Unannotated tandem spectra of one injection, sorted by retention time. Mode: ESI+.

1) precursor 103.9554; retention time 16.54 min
58.065	23
60.081	100
62.929	58

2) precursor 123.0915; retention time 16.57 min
53.038	1
54.034	1
54.042	1
55.054	4
65.038	2
66.042	1
67.041	5
67.054	2
79.054	4
80.049	2
80.057	5
81.070	3
82.065	31
106.065	1
107.068	1
108.068	2
108.076	2
123.091	100

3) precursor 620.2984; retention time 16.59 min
89.059	3
244.826	2
257.129	2
261.221	3
262.226	3
337.111	2
402.220	2
459.219	100
460.227	11
461.234	8
473.238	3
473.390	2
487.214	6
501.229	3
519.241	60
533.260	4
545.254	5
560.281	8
561.287	62
577.287	3
588.274	12
605.280	8
620.301	15

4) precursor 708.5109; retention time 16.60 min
89.061	5
133.088	3
327.082	1
383.147	6
439.211	25
495.147	2
495.190	3
495.274	100
551.337	40
607.400	6

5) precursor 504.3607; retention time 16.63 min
74.096	2
89.059	2
95.049	1
97.101	2
104.996	1
235.052	11
253.059	2
291.115	37
301.376	2
347.126	3
347.177	100
347.226	2
390.981	2
403.241	9
467.908	2

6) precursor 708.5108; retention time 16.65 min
89.061	4
133.088	2
383.147	4
439.211	25
495.148	3
495.188	3
495.274	100
551.338	38
607.400	7

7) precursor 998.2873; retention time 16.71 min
114.073	6
115.948	1
128.046	1
149.044	35
158.800	1
167.055	11
185.095	2
221.084	11
223.063	21
225.043	26
227.022	7
237.112	3
239.094	7
266.998	5
268.978	28
281.051	36
283.031	5
285.010	97
299.062	73
299.101	4
303.020	7
315.213	2
324.985	10
326.965	3
339.039	4
341.017	41
342.997	6
344.975	11
355.069	100
359.027	96
372.988	2
373.082	4
415.037	3
429.086	3
572.906	2
608.535	2

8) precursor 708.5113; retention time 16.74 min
89.061	2
133.088	2
327.083	1
383.148	5
439.211	25
495.149	3
495.189	4
495.274	100
551.338	38
607.402	7

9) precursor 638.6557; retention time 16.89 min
282.280	2
309.327	24
310.278	2
310.311	100
327.337	21
338.342	2

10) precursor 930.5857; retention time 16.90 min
477.262	2
491.209	17
491.278	1
492.217	1
501.229	28
502.238	3
503.245	100
519.240	9
520.281	2
521.255	20
537.254	1
548.279	2
549.288	4
563.229	10
564.237	17
565.245	65
592.269	7
593.276	42
871.379	1
871.573	21
871.751	1

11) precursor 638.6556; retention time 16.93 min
282.280	2
309.327	24
310.279	2
310.311	100
327.338	22
338.342	2

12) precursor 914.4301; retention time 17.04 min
119.085	100
215.048	2
223.052	10
226.987	20
244.999	1
263.084	14
277.160	4
291.173	1
315.116	3
317.191	3
329.131	1
341.131	12
359.141	3
361.060	1
380.214	4
381.163	5
395.237	9
437.092	2
439.107	2
477.124	2
479.139	4
503.242	3
515.140	3
521.254	2
539.176	12
549.250	4
555.170	9
557.185	3
595.197	2
633.219	7
673.249	7
713.274	2
751.300	2
791.330	2
869.375	10
874.622	1

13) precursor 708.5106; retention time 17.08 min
383.149	5
439.139	1
439.213	24
495.151	3
495.189	5
495.277	100
551.236	2
551.341	39
607.405	7

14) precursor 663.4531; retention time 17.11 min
327.077	4
383.140	14
439.203	47
495.265	100
551.327	13

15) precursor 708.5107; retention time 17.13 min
130.831	1
139.032	1
383.143	3
384.147	4
439.203	14
440.207	22
495.266	52
496.269	100
496.355	2
536.737	1
551.328	15
552.331	42
608.393	11

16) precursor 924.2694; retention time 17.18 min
95.085	2
114.073	5
141.901	3
149.044	26
167.055	12
221.085	6
223.063	22
225.043	21
227.022	5
239.094	5
268.978	27
273.244	3
281.051	36
283.029	4
285.010	93
299.062	62
303.021	7
305.025	3
324.986	6
341.018	37
342.996	5
344.975	10
355.069	100
359.028	80
429.091	3
605.550	3

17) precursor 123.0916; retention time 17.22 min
53.038	2
54.042	1
55.054	4
65.038	2
67.041	5
67.054	2
79.054	4
80.049	2
80.057	7
81.057	1
81.070	3
82.065	30
95.049	1
96.080	1
106.065	1
107.068	1
108.068	2
108.076	2
123.091	100

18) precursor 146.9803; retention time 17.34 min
64.927	100
79.055	4
95.050	1
105.954	12
123.965	6
132.069	1

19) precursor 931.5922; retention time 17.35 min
131.954	1
275.826	2
387.304	1
477.260	1
491.210	7
492.215	5
493.260	2
501.229	7
502.233	8
503.244	52
504.247	36
504.332	2
520.246	5
521.256	21
522.259	7
537.246	2
547.230	2
549.285	2
550.295	2
563.232	3
564.235	11
565.245	100
566.253	20
579.262	2
593.275	47
593.383	3
594.279	17
607.256	6
653.295	15
799.551	2
823.250	2
843.245	1
872.577	9

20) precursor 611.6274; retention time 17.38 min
91.057	12
114.073	3
149.045	2
167.056	9
168.055	1
169.054	1
239.096	13
240.097	7
241.094	2
268.980	3
269.979	3
281.296	23
282.280	91
283.283	90
285.011	10
286.011	9
287.008	2
299.063	8
299.307	24
300.063	5
300.310	23
301.059	2
309.327	21
309.365	2
310.312	88
311.315	100
327.338	21
328.341	23
344.978	2
345.979	2
355.071	8
356.071	11
357.068	4
418.996	2
419.996	4
566.571	1

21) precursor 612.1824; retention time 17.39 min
91.058	43
149.046	54
167.057	18
221.086	59
222.088	19
223.085	25
239.097	40
240.098	13
241.095	18
268.980	25
269.982	16
270.979	20
281.053	20
281.299	18
282.283	40
283.052	19
283.285	64
284.288	16
285.012	77
286.013	33
287.011	63
299.064	34
299.306	14
300.065	19
300.311	12
301.062	34
309.328	12
310.315	48
311.316	75
312.320	17
328.342	14
355.072	49
356.074	33
357.071	100
402.986	20
420.997	21

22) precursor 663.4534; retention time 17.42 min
93.867	1
136.062	2
175.848	1
187.194	1
320.251	1
327.079	2
383.141	16
439.203	50
495.265	100
551.327	12
663.458	2

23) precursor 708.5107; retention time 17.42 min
89.061	1
327.082	1
383.147	5
439.211	24
495.149	3
495.189	3
495.274	100
551.338	38
607.401	6

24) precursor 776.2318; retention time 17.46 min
91.057	14
114.073	2
134.832	1
149.045	26
149.932	2
167.055	11
221.084	3
223.064	37
225.043	22
227.022	7
239.095	2
266.999	3
268.979	24
281.052	39
284.979	1
285.010	86
299.031	1
299.062	64
303.017	2
324.988	5
339.039	2
341.018	28
342.998	3
344.976	9
355.070	100
359.028	65
359.079	2
415.036	3

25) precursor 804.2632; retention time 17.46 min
97.028	5
111.085	4
185.042	9
203.050	6
221.170	5
243.083	10
304.318	6
338.274	7
339.291	11
382.327	7
521.310	55
522.313	75
523.325	75
524.328	100

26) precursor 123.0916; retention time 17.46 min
53.038	2
54.042	1
55.054	5
65.038	2
67.041	6
67.054	3
79.054	5
80.049	2
80.057	8
81.070	2
82.065	34
95.049	1
95.085	1
96.053	1
96.080	1
106.065	1
107.068	1
108.068	2
108.076	3
123.091	100

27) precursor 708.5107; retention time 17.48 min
89.061	1
383.147	5
439.211	25
495.149	3
495.189	3
495.274	100
551.186	1
551.338	40
607.401	7

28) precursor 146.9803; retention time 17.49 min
64.927	100
79.054	4
95.049	1
105.954	8
106.065	1
123.964	11
132.068	1
146.980	2

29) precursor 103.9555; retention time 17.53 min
58.065	17
60.081	100
62.929	21
87.017	3

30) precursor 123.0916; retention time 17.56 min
53.038	2
54.034	1
54.042	1
55.054	4
65.038	2
67.041	5
67.054	2
78.042	1
79.054	5
80.049	3
80.057	8
81.070	2
82.065	32
95.086	1
96.052	1
106.065	1
107.068	1
108.068	2
108.076	3
123.091	100

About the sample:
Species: Piper
Instrument: Orbitrap ID-X
Preparation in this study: Leaf tissue extracted with ethanol/water (75:25); LC-HRMS on Orbitrap ID-X, dd-MS2 acquisition, 1 uL injection.
Material: leaf
Extract: ethanol/water 75:25
Method: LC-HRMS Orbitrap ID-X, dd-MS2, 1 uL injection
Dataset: Piper Plants LC-HRMS Screening
Tags: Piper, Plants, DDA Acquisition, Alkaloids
